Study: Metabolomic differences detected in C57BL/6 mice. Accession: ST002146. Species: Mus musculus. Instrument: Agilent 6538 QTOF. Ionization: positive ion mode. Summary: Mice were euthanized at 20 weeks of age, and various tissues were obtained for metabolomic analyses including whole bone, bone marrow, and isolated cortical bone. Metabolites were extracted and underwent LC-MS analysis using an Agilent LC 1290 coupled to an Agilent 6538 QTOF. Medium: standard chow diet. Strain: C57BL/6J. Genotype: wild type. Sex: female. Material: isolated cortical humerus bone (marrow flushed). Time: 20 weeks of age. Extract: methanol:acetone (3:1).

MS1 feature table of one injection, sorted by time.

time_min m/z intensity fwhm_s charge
20.08 1543.936 1.5e3 165 -
20.08 120.078 1.4e3 14 -
20.10 425.210 1.5e3 41 -
20.10 266.954 1.1e3 44 -
20.12 288.918 1.1e3 14 -
20.14 168.951 2.5e3 57 -
20.14 178.903 1.6e3 48 -
20.19 126.965 2.5e3 12 -
20.19 202.868 1.2e3 15 -
20.19 267.266 1.1e3 40 -
20.24 134.887 3.5e3 14 -
20.26 245.095 1.6e3 19 -
20.28 250.174 1.4e3 56 -
20.30 214.915 3.5e3 121 -
20.30 111.943 2.2e3 19 -
20.30 138.097 2.2e3 20 -
20.33 267.113 1.5e3 19 -
20.33 291.187 1.3e3 7 -
20.33 204.884 1.2e3 16 -
20.33 128.069 1.2e3 14 -
20.35 305.239 1.3e3 7 -
20.37 173.076 1.8e3 20 -
20.37 277.210 1.5e3 30 -
20.37 231.905 1.1e3 25 -
20.39 134.988 1.8e3 12 -
20.42 226.948 2.2e3 53 -
20.42 138.101 1.9e3 7 -
20.44 143.991 1.3e3 10 -
20.46 285.271 2.6e3 44 -
20.46 168.933 2.2e3 14 -
20.46 178.024 1.9e3 64 -
20.46 414.266 1.2e3 44 -
20.46 218.915 1.2e3 11 -
20.49 285.276 2.5e3 75 -
20.53 162.903 1.1e3 11 -
20.55 240.953 1.4e3 12 -
20.55 231.900 1.3e3 7 -
20.58 158.976 2.4e3 18 -
20.60 150.912 1.8e3 14 -
20.60 204.884 1.2e3 10 -
20.62 413.261 3.4e3 301 -
20.64 156.887 1.8e3 30 -
20.64 112.046 1.2e3 20 -
20.67 130.998 3.5e3 124 -
20.67 125.984 1.7e3 16 -
20.67 258.247 1.4e3 48 -
20.69 149.042 2.2e3 154 -
20.69 220.932 1.3e3 20 -
20.71 111.940 2.4e3 37 -
20.71 117.935 2.2e3 11 -
20.71 183.971 1.1e3 29 -
20.73 143.995 1.1e3 12 -
20.76 168.933 2.3e3 11 -
20.76 290.938 1.6e3 12 -
20.76 215.119 1.6e3 50 -
20.76 240.953 1.5e3 18 -
20.78 240.958 1.5e3 33 -
20.78 236.851 1.3e3 19 -
20.78 294.896 1.2e3 37 -
20.80 110.067 1.3e3 18 -
20.85 110.945 3.2e3 18 -
20.87 193.923 3.7e3 33 -
20.89 1243.958 2.7e3 232 -
20.89 117.931 2.7e3 154 -
20.89 291.187 1.2e3 23 -
20.92 120.964 6.4e3 11 -
20.92 217.103 5.1e3 20 -
20.92 191.938 1.7e3 27 -
20.94 245.095 1.8e3 22 -
20.94 162.899 1.5e3 20 -
20.94 305.239 1.4e3 14 -
20.94 120.078 1.1e3 27 -
20.98 120.968 6.4e3 8 -
20.98 134.891 4.9e3 53 -
20.98 137.962 3.6e3 226 -
21.01 142.974 2.6e3 64 -
21.01 121.968 1.5e3 26 -
21.03 176.926 3.8e3 105 -
21.03 215.083 1.7e3 29 -
21.03 204.884 1.6e3 18 -
21.03 105.008 1.2e3 12 -
21.08 156.957 1.6e3 23 -
21.08 248.888 1.2e3 15 -
21.10 353.263 2.8e3 218 -
21.10 112.046 1.9e3 14 -
21.12 134.887 3.8e3 11 -
21.12 168.951 1.9e3 18 -
21.17 217.097 4.4e3 31 1
21.17 301.134 2.4e3 76 -
21.17 183.971 1.2e3 8 -
21.19 142.970 2.2e3 14 -
21.21 116.928 3.0e3 14 -
21.21 114.951 2.4e3 19 -
21.21 293.202 1.3e3 15 -
21.21 289.119 1.1e3 8 -
21.23 297.164 2.1e3 12 -
21.23 110.056 1.4e3 35 -
21.26 111.943 1.7e3 12 -
21.26 243.936 1.4e3 64 -
21.28 347.125 1.4e3 34 -
21.28 352.335 1.3e3 19 -
21.30 146.077 4.0e3 54 -
21.30 126.961 1.9e3 16 -
21.30 160.982 1.6e3 16 -
21.30 248.893 1.1e3 31 -
21.33 285.276 4.4e3 18 -
21.33 267.113 1.5e3 10 -
21.33 277.210 1.4e3 48 -
21.33 103.053 1.1e3 11 -
21.35 257.242 4.7e3 241 -
21.35 323.221 1.3e3 20 -
21.35 256.261 1.2e3 11 -
21.37 301.140 2.0e3 19 -
21.37 425.210 1.7e3 26 -
21.37 193.991 1.5e3 15 -
21.37 267.266 1.3e3 20 -
21.37 307.254 1.2e3 44 -
21.37 441.287 1.2e3 37 -
21.39 105.068 1.4e3 22 -
21.42 137.106 1.9e3 20 -
21.42 273.160 1.1e3 12 -
21.46 245.095 1.8e3 20 -
21.46 243.888 1.3e3 11 -
21.46 267.119 1.3e3 18 -
21.46 110.945 1.3e3 11 -
21.46 269.129 1.3e3 112 -
21.46 267.261 1.2e3 35 -
21.48 266.170 1.1e3 25 -
21.51 172.093 1.5e3 19 -
21.51 239.234 1.4e3 18 -
21.51 134.891 1.1e3 8 -
21.53 114.955 1.3e3 25 -
21.53 193.159 1.1e3 19 -
21.60 120.968 1.9e3 10 -
21.60 172.089 1.2e3 27 -
21.64 111.943 1.5e3 14 -
21.69 223.088 1.4e3 18 -
21.73 319.219 1.3e3 44 -
21.73 128.960 1.2e3 29 -
21.73 362.890 1.2e3 10 -
21.76 126.957 1.7e3 12 -
21.82 437.190 2.7e3 12 -
21.82 172.093 1.3e3 11 -
21.87 110.056 1.7e3 49 -
21.87 307.858 1.6e3 27 -
21.89 307.864 1.4e3 16 -
21.92 144.058 1.3e3 16 -
21.94 200.950 1.7e3 27 -
21.96 538.761 1.7e3 16 -
21.96 252.898 1.3e3 14 -
21.96 198.855 1.2e3 7 -
21.96 739.656 1.1e3 18 -
21.98 366.816 2.0e3 16 -
21.98 594.730 1.3e3 15 -
22.01 249.904 2.5e3 30 -
22.01 679.699 2.0e3 10 -
22.01 480.803 1.2e3 15 -
22.01 477.811 1.2e3 19 -
22.01 882.596 1.1e3 10 -
22.03 148.110 3.1e3 10 -
22.03 420.853 2.1e3 15 -
22.03 505.829 2.0e3 16 -
22.03 337.870 1.5e3 15 -
22.03 621.746 1.5e3 14 -
22.03 511.743 1.4e3 16 -
22.03 114.088 1.3e3 8 -
22.03 256.818 1.3e3 29 -
22.03 764.683 1.1e3 10 -
22.03 105.068 1.1e3 30 -
22.03 766.675 1.1e3 15 -
22.03 116.106 1.1e3 14 -
22.05 165.922 3.3e3 25 -
22.05 310.855 3.2e3 23 -
22.05 142.945 2.3e3 33 -
22.05 596.724 1.9e3 15 -
22.05 563.787 1.9e3 20 -
22.05 334.879 1.9e3 26 -
22.05 395.830 1.8e3 20 -
22.05 426.767 1.7e3 20 -
22.05 453.786 1.6e3 20 -
22.05 419.855 1.6e3 11 -
22.05 590.809 1.3e3 14 -
22.05 708.717 1.2e3 11 -
22.07 308.859 5.6e3 11 -
22.07 283.833 2.7e3 23 -
22.07 223.878 2.5e3 29 -
22.07 368.811 2.2e3 18 -
22.07 362.890 1.8e3 10 -
22.07 509.747 1.5e3 20 -
22.07 681.704 1.5e3 16 -
22.07 565.788 1.3e3 11 -
22.07 254.816 1.3e3 7 -
22.07 392.840 1.1e3 7 -
22.07 569.707 1.1e3 15 -
22.10 250.900 4.7e3 20 -
22.10 393.833 3.2e3 18 -
22.10 277.917 2.6e3 19 -
22.10 478.807 2.4e3 14 -
22.10 536.769 2.3e3 16 -
22.10 451.788 1.9e3 20 -
